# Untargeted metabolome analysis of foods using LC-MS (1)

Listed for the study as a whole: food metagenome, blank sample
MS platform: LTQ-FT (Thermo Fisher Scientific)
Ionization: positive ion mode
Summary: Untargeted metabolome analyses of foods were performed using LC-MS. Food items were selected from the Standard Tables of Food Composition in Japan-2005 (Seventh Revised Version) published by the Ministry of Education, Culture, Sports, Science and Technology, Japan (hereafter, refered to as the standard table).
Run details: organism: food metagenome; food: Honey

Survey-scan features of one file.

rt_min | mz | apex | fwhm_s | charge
11.19 | 516.972 | 4.5e4 | 60 | -
11.19 | 1181.876 | 3.4e4 | 13 | -
11.19 | 602.229 | 3.4e4 | 19 | -
11.22 | 944.349 | 5.2e4 | 11 | -
11.22 | 519.212 | 4.2e4 | 13 | -
11.22 | 394.170 | 3.9e4 | 24 | -
11.22 | 250.129 | 3.1e4 | 13 | -
11.27 | 517.713 | 5.5e4 | 41 | -
11.27 | 458.146 | 4.8e4 | 19 | -
11.27 | 700.255 | 4.8e4 | 11 | -
11.32 | 527.159 | 6.6e4 | 19 | -
11.32 | 1319.441 | 5.4e4 | 13 | -
11.32 | 959.667 | 3.8e4 | 16 | -
11.32 | 324.206 | 2.5e4 | 28 | -
11.37 | 770.296 | 6.5e4 | 12 | -
11.40 | 147.076 | 6.2e4 | 13 | -
11.40 | 471.183 | 5.8e4 | 10 | -
11.40 | 521.172 | 5.5e4 | 18 | -
11.40 | 560.318 | 5.3e4 | 78 | -
11.40 | 485.148 | 3.6e4 | 21 | -
11.44 | 1261.442 | 7.4e4 | 15 | 2
11.44 | 901.244 | 6.0e4 | 8 | -
11.44 | 1297.424 | 5.8e4 | 15 | -
11.44 | 846.059 | 3.6e4 | 20 | -
11.47 | 612.644 | 7.4e4 | 23 | -
11.47 | 620.245 | 5.5e4 | 13 | -
11.47 | 613.689 | 2.8e4 | 23 | -
11.50 | 967.418 | 6.4e4 | 24 | -
11.50 | 677.020 | 5.3e4 | 41 | -
11.50 | 1122.337 | 4.7e4 | 11 | -
11.50 | 1433.475 | 3.4e4 | 17 | -
11.50 | 1280.428 | 2.4e4 | 18 | -
11.50 | 391.282 | 2.0e4 | 11 | -
11.53 | 1360.469 | 6.2e4 | 12 | -
11.53 | 1279.927 | 5.6e4 | 12 | -
11.53 | 1270.443 | 5.4e4 | 16 | 2
11.53 | 1124.106 | 5.0e4 | 17 | -
11.53 | 747.087 | 4.7e4 | 65 | -
11.57 | 247.057 | 5.8e4 | 14 | -
11.57 | 964.827 | 5.1e4 | 10 | -
11.57 | 561.195 | 4.8e4 | 12 | -
11.57 | 684.218 | 4.5e4 | 17 | -
11.62 | 1369.467 | 6.7e4 | 12 | -
11.62 | 1279.458 | 3.9e4 | 17 | -
11.62 | 1432.985 | 3.3e4 | 16 | -
11.62 | 667.116 | 3.0e4 | 20 | -
11.62 | 685.457 | 2.5e4 | 17 | -
11.62 | 323.096 | 2.2e4 | 15 | -
11.62 | 685.017 | 2.1e4 | 21 | -
11.66 | 261.037 | 2.8e4 | 13 | -
11.75 | 314.090 | 2.0e4 | 10 | -
11.79 | 183.086 | 3.8e4 | 24 | -
11.79 | 1342.467 | 2.1e4 | 15 | -
11.82 | 667.398 | 8.7e3 | 26 | -
11.86 | 1333.439 | 3.0e4 | 21 | -
11.90 | 632.218 | 2.0e4 | 21 | -
11.93 | 205.090 | 1.7e4 | 24 | -
11.93 | 1252.441 | 1.2e4 | 19 | -
11.98 | 560.320 | 2.4e4 | 17 | -
11.98 | 655.391 | 1.5e4 | 19 | -
12.01 | 325.164 | 1.3e4 | 26 | -
12.06 | 328.119 | 2.8e4 | 20 | -
12.06 | 1172.393 | 2.1e4 | 22 | -
12.10 | 328.749 | 1.2e4 | 20 | -
12.18 | 815.612 | 1.4e4 | 20 | -
12.26 | 459.189 | 5.8e4 | 18 | -
12.34 | 649.348 | 4.0e4 | 19 | -
12.37 | 320.132 | 7.4e4 | 15 | -
12.43 | 279.127 | 5.7e4 | 17 | -
12.46 | 279.107 | 7.0e4 | 10 | -
12.51 | 308.134 | 6.8e4 | 15 | -
12.74 | 649.347 | 7.0e4 | 26 | -
13.95 | 329.124 | 7.3e4 | 16 | -
14.32 | 255.086 | 7.4e4 | 45 | -
14.53 | 333.118 | 7.3e4 | 15 | -
14.67 | 321.545 | 7.5e4 | 12 | -
14.78 | 319.099 | 4.1e4 | 15 | -
15.09 | 325.201 | 3.7e4 | 21 | -
15.14 | 365.106 | 5.8e4 | 38 | -
15.25 | 205.071 | 6.6e4 | 40 | -
15.25 | 298.062 | 5.8e4 | 29 | -
15.35 | 240.107 | 7.2e4 | 109 | -
15.40 | 414.047 | 7.2e4 | 29 | -
15.40 | 348.128 | 7.1e4 | 72 | -
15.44 | 562.067 | 7.3e4 | 24 | -
15.44 | 266.094 | 6.3e4 | 32 | -
15.44 | 330.118 | 5.3e4 | 35 | -
15.48 | 415.128 | 7.6e4 | 61 | -
15.48 | 329.121 | 5.6e4 | 50 | -
15.58 | 395.114 | 7.5e4 | 16 | -
15.58 | 456.206 | 7.3e4 | 47 | -
15.58 | 335.098 | 6.9e4 | 79 | -
15.58 | 829.283 | 6.5e4 | 22 | -
15.58 | 370.170 | 6.2e4 | 23 | -
15.58 | 652.225 | 6.1e4 | 25 | -
15.63 | 503.158 | 5.4e4 | 25 | -
15.67 | 615.789 | 7.4e4 | 23 | -
15.67 | 287.074 | 7.1e4 | 28 | -
15.67 | 559.184 | 4.6e4 | 20 | -
15.73 | 168.065 | 4.1e4 | 31 | -
15.79 | 487.239 | 3.7e4 | 20 | -
15.85 | 589.203 | 6.4e4 | 31 | -
15.85 | 324.209 | 3.4e4 | 22 | -
15.90 | 325.163 | 4.9e4 | 60 | -
15.90 | 266.095 | 4.5e4 | 31 | -
15.90 | 328.755 | 3.4e4 | 46 | -
15.93 | 565.150 | 7.2e4 | 28 | -
16.04 | 279.106 | 4.2e4 | 22 | -
16.08 | 691.221 | 6.7e4 | 34 | -
16.08 | 287.075 | 6.0e4 | 127 | -
16.08 | 337.112 | 4.5e4 | 44 | -
16.19 | 1122.350 | 6.7e4 | 40 | -
16.31 | 615.790 | 6.3e4 | 46 | -
16.35 | 325.200 | 4.2e4 | 18 | -
16.45 | 677.013 | 6.8e4 | 18 | -
16.45 | 675.748 | 6.6e4 | 28 | -
16.45 | 577.203 | 3.7e4 | 22 | -
16.50 | 395.117 | 3.7e4 | 22 | -
16.56 | 610.566 | 5.4e4 | 18 | -
16.71 | 309.115 | 5.1e4 | 56 | -
16.71 | 632.214 | 4.3e4 | 24 | -
16.71 | 379.088 | 3.2e4 | 27 | -
16.76 | 685.232 | 4.8e4 | 28 | -
16.81 | 560.755 | 5.6e4 | 56 | -
16.81 | 354.110 | 4.2e4 | 43 | -
16.81 | 439.140 | 3.3e4 | 54 | -
16.81 | 262.092 | 3.2e4 | 37 | -
16.85 | 379.120 | 5.6e4 | 53 | -
16.85 | 385.141 | 5.0e4 | 27 | -
16.85 | 365.106 | 4.5e4 | 81 | -
16.90 | 253.070 | 5.3e4 | 56 | -
16.90 | 576.095 | 4.0e4 | 35 | -
16.90 | 483.068 | 3.9e4 | 20 | -
16.90 | 380.107 | 3.4e4 | 109 | -
16.96 | 324.207 | 3.1e4 | 26 | -
17.01 | 1153.395 | 5.8e4 | 37 | -
17.01 | 233.066 | 3.5e4 | 64 | -
17.08 | 967.429 | 7.1e4 | 50 | -
17.14 | 967.416 | 7.2e4 | 35 | -
17.14 | 613.200 | 7.1e4 | 38 | -
17.14 | 490.192 | 5.6e4 | 87 | -
17.14 | 460.338 | 5.0e4 | 29 | -
17.14 | 325.171 | 3.4e4 | 32 | -
17.14 | 181.071 | 2.8e4 | 26 | -
17.25 | 253.091 | 7.1e4 | 98 | -
17.25 | 651.219 | 6.8e4 | 35 | -
17.25 | 677.017 | 5.9e4 | 20 | -
17.25 | 297.117 | 4.1e4 | 54 | -
17.30 | 673.213 | 6.4e4 | 28 | -
17.30 | 388.597 | 3.6e4 | 24 | -
17.30 | 379.086 | 3.0e4 | 21 | -
17.34 | 291.107 | 3.9e4 | 43 | -
17.34 | 272.085 | 2.4e4 | 24 | -
17.38 | 610.565 | 4.7e4 | 28 | -
17.44 | 748.636 | 6.0e4 | 21 | -
17.44 | 709.259 | 5.7e4 | 46 | -
17.44 | 507.178 | 4.7e4 | 24 | -
17.44 | 460.114 | 3.5e4 | 56 | -
17.44 | 391.282 | 2.8e4 | 24 | -
17.48 | 467.140 | 3.1e4 | 43 | -
17.55 | 409.130 | 4.0e4 | 40 | -
17.55 | 478.125 | 3.6e4 | 50 | -
17.55 | 266.094 | 2.8e4 | 22 | -
17.59 | 144.065 | 2.9e4 | 61 | -
17.65 | 674.481 | 4.6e4 | 33 | -
17.65 | 325.052 | 3.0e4 | 96 | -
17.70 | 563.832 | 7.1e4 | 107 | -
17.74 | 361.143 | 4.9e4 | 40 | -
17.78 | 1124.107 | 6.0e4 | 83 | -
17.78 | 576.098 | 3.6e4 | 31 | -
17.78 | 183.086 | 2.7e4 | 20 | -
17.83 | 1120.590 | 6.1e4 | 40 | -
17.83 | 685.237 | 4.2e4 | 40 | -
17.83 | 324.206 | 3.4e4 | 53 | -
17.83 | 181.071 | 2.4e4 | 20 | -
17.86 | 959.678 | 7.2e4 | 80 | -
17.86 | 747.086 | 7.0e4 | 75 | -
17.86 | 651.226 | 5.4e4 | 52 | -
17.92 | 321.550 | 3.1e4 | 33 | -
17.98 | 317.085 | 2.5e4 | 26 | -
17.98 | 515.167 | 2.2e4 | 31 | -
18.10 | 507.181 | 4.7e4 | 52 | -
18.10 | 675.751 | 4.6e4 | 22 | -
18.22 | 164.063 | 2.8e4 | 31 | -
18.26 | 677.205 | 3.4e4 | 36 | -
18.26 | 685.245 | 2.4e4 | 27 | -
18.34 | 702.258 | 4.9e4 | 31 | -
18.34 | 223.081 | 4.8e4 | 39 | -
18.34 | 560.758 | 3.5e4 | 23 | -
18.34 | 325.172 | 3.4e4 | 39 | -
18.39 | 518.836 | 3.9e4 | 65 | -
18.39 | 221.065 | 3.7e4 | 93 | -
18.39 | 428.146 | 2.8e4 | 38 | -
18.44 | 253.070 | 5.1e4 | 31 | -
18.55 | 674.478 | 5.0e4 | 42 | -
18.62 | 279.107 | 2.6e4 | 50 | -
18.74 | 747.080 | 5.8e4 | 78 | -
18.74 | 677.020 | 5.7e4 | 69 | -
18.74 | 651.220 | 5.4e4 | 32 | -
18.80 | 1120.612 | 5.9e4 | 34 | -
18.87 | 1127.636 | 5.7e4 | 46 | -
18.87 | 489.177 | 4.8e4 | 43 | -
18.94 | 430.156 | 7.2e4 | 12 | -
18.94 | 615.790 | 3.3e4 | 45 | -
19.26 | 298.061 | 6.5e4 | 344 | -
19.26 | 283.102 | 2.1e4 | 58 | -
19.32 | 667.224 | 3.3e4 | 74 | -
19.32 | 560.758 | 2.9e4 | 30 | -
19.32 | 261.096 | 2.5e4 | 108 | -
19.36 | 522.202 | 4.3e4 | 173 | -
19.36 | 547.217 | 3.4e4 | 75 | -
19.41 | 367.148 | 4.0e4 | 41 | -
19.41 | 253.091 | 3.7e4 | 42 | -
19.41 | 253.070 | 3.2e4 | 52 | -
19.41 | 380.107 | 2.5e4 | 162 | -
19.41 | 290.075 | 2.2e4 | 41 | -
19.41 | 317.087 | 2.1e4 | 36 | -
19.41 | 229.070 | 1.8e4 | 26 | -
19.41 | 183.086 | 1.7e4 | 22 | -
19.46 | 709.258 | 4.3e4 | 23 | -
19.46 | 388.595 | 1.8e4 | 16 | -
19.51 | 460.347 | 3.5e4 | 30 | -
19.51 | 243.086 | 2.0e4 | 105 | -
19.51 | 651.220 | 1.8e4 | 26 | -
19.57 | 747.091 | 4.1e4 | 24 | -
19.57 | 324.207 | 3.2e4 | 394 | -
19.63 | 335.097 | 2.2e4 | 130 | -
19.69 | 349.111 | 2.2e4 | 19 | -
19.69 | 489.166 | 1.8e4 | 37 | -
19.69 | 478.128 | 1.7e4 | 18 | -
19.81 | 1122.335 | 2.6e4 | 20 | -
19.81 | 366.137 | 2.1e4 | 66 | -
19.81 | 266.095 | 1.8e4 | 15 | -
19.86 | 560.762 | 2.5e4 | 33 | -
19.90 | 614.740 | 4.4e4 | 26 | -
19.90 | 438.196 | 3.9e4 | 19 | -
19.95 | 962.239 | 5.2e4 | 184 | -
19.95 | 636.270 | 4.9e4 | 15 | -
19.95 | 351.127 | 2.2e4 | 27 | -
20.06 | 562.950 | 5.6e4 | 166 | -
20.06 | 381.079 | 2.7e4 | 78 | -
20.06 | 388.593 | 2.1e4 | 84 | -
20.12 | 344.125 | 2.3e4 | 101 | -
20.18 | 747.082 | 3.5e4 | 141 | -
20.18 | 283.103 | 2.3e4 | 18 | -
20.18 | 262.092 | 2.1e4 | 190 | -
20.25 | 385.151 | 1.7e4 | 47 | -
20.25 | 370.170 | 1.3e4 | 17 | -
20.31 | 725.257 | 3.6e4 | 20 | -
20.31 | 324.138 | 3.3e4 | 36 | -
20.31 | 547.142 | 1.9e4 | 33 | -
20.36 | 388.092 | 5.5e4 | 157 | -
20.36 | 516.971 | 3.4e4 | 41 | -
20.40 | 612.644 | 4.4e4 | 75 | -
20.40 | 562.070 | 3.5e4 | 84 | -
20.40 | 1127.638 | 3.0e4 | 56 | -
20.40 | 229.070 | 1.7e4 | 113 | -
20.46 | 367.148 | 2.8e4 | 93 | -
20.46 | 325.153 | 1.8e4 | 84 | -
20.52 | 709.259 | 3.2e4 | 132 | -
20.52 | 365.106 | 2.1e4 | 119 | -
20.52 | 361.149 | 1.9e4 | 52 | -
20.59 | 613.685 | 2.1e4 | 39 | -
20.66 | 286.091 | 3.1e4 | 16 | -
20.73 | 610.565 | 3.0e4 | 49 | -
20.73 | 702.266 | 2.6e4 | 67 | -
20.73 | 241.070 | 1.4e4 | 30 | -
20.80 | 964.819 | 4.6e4 | 27 | -
20.80 | 144.065 | 1.8e4 | 118 | -
20.86 | 243.097 | 1.8e4 | 46 | -
20.92 | 713.257 | 4.3e4 | 63 | -
20.92 | 517.716 | 3.8e4 | 82 | -
20.92 | 576.100 | 2.9e4 | 35 | -
20.92 | 365.102 | 1.5e4 | 34 | -
20.99 | 673.218 | 2.8e4 | 62 | -
20.99 | 667.228 | 2.5e4 | 57 | -
20.99 | 547.145 | 2.3e4 | 145 | -
20.99 | 283.102 | 1.9e4 | 38 | -
20.99 | 372.146 | 1.8e4 | 48 | -
21.04 | 1124.105 | 3.2e4 | 62 | -
21.04 | 489.079 | 2.8e4 | 26 | -
21.10 | 282.154 | 4.5e4 | 18 | -
21.10 | 748.639 | 3.1e4 | 34 | -
21.10 | 563.831 | 2.4e4 | 94 | -
21.10 | 433.132 | 2.0e4 | 19 | -
21.17 | 183.086 | 1.8e4 | 68 | -
21.17 | 379.120 | 1.2e4 | 32 | -
21.24 | 483.722 | 2.1e4 | 20 | -
21.30 | 358.149 | 3.4e4 | 36 | -
21.30 | 565.160 | 1.9e4 | 16 | -
21.36 | 478.120 | 1.9e4 | 32 | -
21.41 | 964.823 | 4.4e4 | 59 | -
21.46 | 397.132 | 1.5e4 | 36 | -
21.51 | 519.211 | 3.4e4 | 142 | -
21.51 | 847.061 | 2.9e4 | 51 | -
21.51 | 460.117 | 1.7e4 | 29 | -
21.51 | 327.047 | 1.7e4 | 47 | -
21.51 | 306.118 | 1.5e4 | 137 | -
21.56 | 481.131 | 3.1e4 | 92 | -
21.63 | 959.676 | 3.4e4 | 48 | -
21.63 | 846.067 | 2.6e4 | 18 | -
21.63 | 460.337 | 2.4e4 | 30 | -
21.63 | 370.171 | 1.6e4 | 79 | -
21.70 | 576.095 | 3.8e4 | 59 | -
21.70 | 750.201 | 3.7e4 | 102 | -
21.77 | 324.130 | 2.2e4 | 55 | -
21.77 | 613.694 | 2.1e4 | 19 | -
21.84 | 291.104 | 1.1e4 | 35 | -
21.89 | 1380.984 | 2.5e4 | 36 | -
21.89 | 341.108 | 1.0e4 | 27 | -
21.95 | 427.141 | 2.6e4 | 55 | -
21.95 | 479.852 | 2.0e4 | 27 | -
22.02 | 220.081 | 9.7e3 | 24 | -
22.09 | 565.153 | 2.3e4 | 105 | -
22.09 | 386.095 | 1.5e4 | 108 | -
22.15 | 376.159 | 7.6e4 | 24 | -
22.15 | 533.200 | 1.6e4 | 46 | -
22.15 | 388.595 | 1.5e4 | 74 | -
22.22 | 538.212 | 3.3e4 | 20 | -
22.30 | 345.200 | 2.9e4 | 31 | -
22.30 | 366.140 | 1.2e4 | 39 | -
22.35 | 1120.614 | 3.1e4 | 24 | -
22.35 | 614.736 | 3.0e4 | 31 | -
22.35 | 228.543 | 1.8e4 | 198 | -
22.35 | 702.259 | 1.4e4 | 47 | -
22.35 | 361.149 | 1.3e4 | 46 | -
22.43 | 967.412 | 2.7e4 | 35 | -
22.54 | 325.153 | 8.6e3 | 52 | -
22.60 | 612.643 | 3.6e4 | 157 | -
22.60 | 270.155 | 2.9e4 | 16 | -
22.60 | 335.098 | 1.1e4 | 46 | -
22.68 | 253.128 | 1.3e4 | 27 | -
22.74 | 563.830 | 1.8e4 | 48 | -
22.74 | 344.125 | 1.2e4 | 40 | -
22.88 | 488.169 | 2.3e4 | 82 | -
22.95 | 285.083 | 3.3e4 | 15 | -
22.95 | 547.213 | 1.8e4 | 99 | -
22.95 | 251.074 | 9.5e3 | 16 | -
23.01 | 529.204 | 2.0e4 | 27 | -
23.07 | 345.202 | 2.3e4 | 48 | -
23.07 | 650.226 | 1.7e4 | 36 | -
23.07 | 243.097 | 1.4e4 | 52 | -
23.14 | 422.212 | 3.5e4 | 36 | -
23.14 | 168.065 | 1.7e4 | 36 | -
23.14 | 615.791 | 1.4e4 | 28 | -
23.20 | 481.133 | 1.9e4 | 88 | -
23.20 | 533.197 | 9.6e3 | 32 | -
23.27 | 562.949 | 3.4e4 | 57 | -
23.27 | 508.202 | 2.2e4 | 31 | -
23.27 | 253.070 | 1.1e4 | 59 | -
23.34 | 747.084 | 2.3e4 | 48 | -
23.34 | 565.159 | 1.5e4 | 21 | -
23.34 | 273.096 | 1.3e4 | 23 | -
23.40 | 310.684 | 5.2e4 | 25 | -
23.40 | 959.679 | 2.9e4 | 49 | -
23.47 | 229.658 | 4.0e4 | 16 | -
23.55 | 964.821 | 3.2e4 | 123 | -
23.55 | 354.154 | 3.1e4 | 79 | -
23.55 | 291.104 | 1.2e4 | 21 | -
23.55 | 379.090 | 9.2e3 | 29 | -
23.62 | 839.164 | 2.2e4 | 84 | -
23.75 | 1124.133 | 1.8e4 | 38 | -
23.75 | 565.155 | 1.7e4 | 83 | -
23.82 | 345.202 | 3.2e4 | 25 | -
23.89 | 576.098 | 6.5e4 | 30 | -
23.89 | 594.107 | 3.1e4 | 39 | -
23.89 | 321.014 | 2.3e4 | 25 | -
23.89 | 519.210 | 2.0e4 | 24 | -
23.89 | 482.100 | 1.7e4 | 38 | -
23.89 | 1122.342 | 1.6e4 | 38 | -
23.89 | 183.086 | 1.5e4 | 154 | -
23.96 | 452.222 | 2.6e4 | 34 | -
23.96 | 405.150 | 2.3e4 | 34 | -
23.96 | 325.144 | 1.7e4 | 46 | -
24.04 | 843.091 | 3.7e4 | 55 | -
24.04 | 1127.627 | 2.1e4 | 34 | -
24.04 | 329.063 | 1.4e4 | 71 | -
24.11 | 747.081 | 2.5e4 | 38 | -
24.11 | 366.137 | 9.0e3 | 21 | -
24.26 | 243.097 | 2.3e4 | 54 | -
24.26 | 481.135 | 1.9e4 | 26 | -
24.26 | 673.228 | 1.9e4 | 30 | -
24.26 | 308.134 | 1.6e4 | 84 | -
24.26 | 691.250 | 1.5e4 | 38 | -
24.26 | 386.094 | 1.2e4 | 25 | -
24.33 | 367.149 | 3.6e4 | 63 | -
24.39 | 430.157 | 2.1e4 | 20 | -
24.39 | 291.106 | 1.2e4 | 71 | -
24.66 | 959.681 | 2.3e4 | 47 | -
24.66 | 847.068 | 2.1e4 | 59 | -
24.66 | 327.154 | 1.0e4 | 20 | -
24.66 | 298.562 | 9.9e3 | 44 | -
24.66 | 328.170 | 9.4e3 | 36 | -
24.74 | 560.320 | 2.3e4 | 123 | -
24.87 | 345.201 | 5.9e4 | 28 | -
24.93 | 674.482 | 1.4e4 | 40 | -
24.93 | 482.100 | 1.3e4 | 37 | -
25.07 | 198.185 | 6.1e3 | 35 | -
25.19 | 615.791 | 1.7e4 | 109 | -
25.32 | 616.222 | 5.9e4 | 23 | -
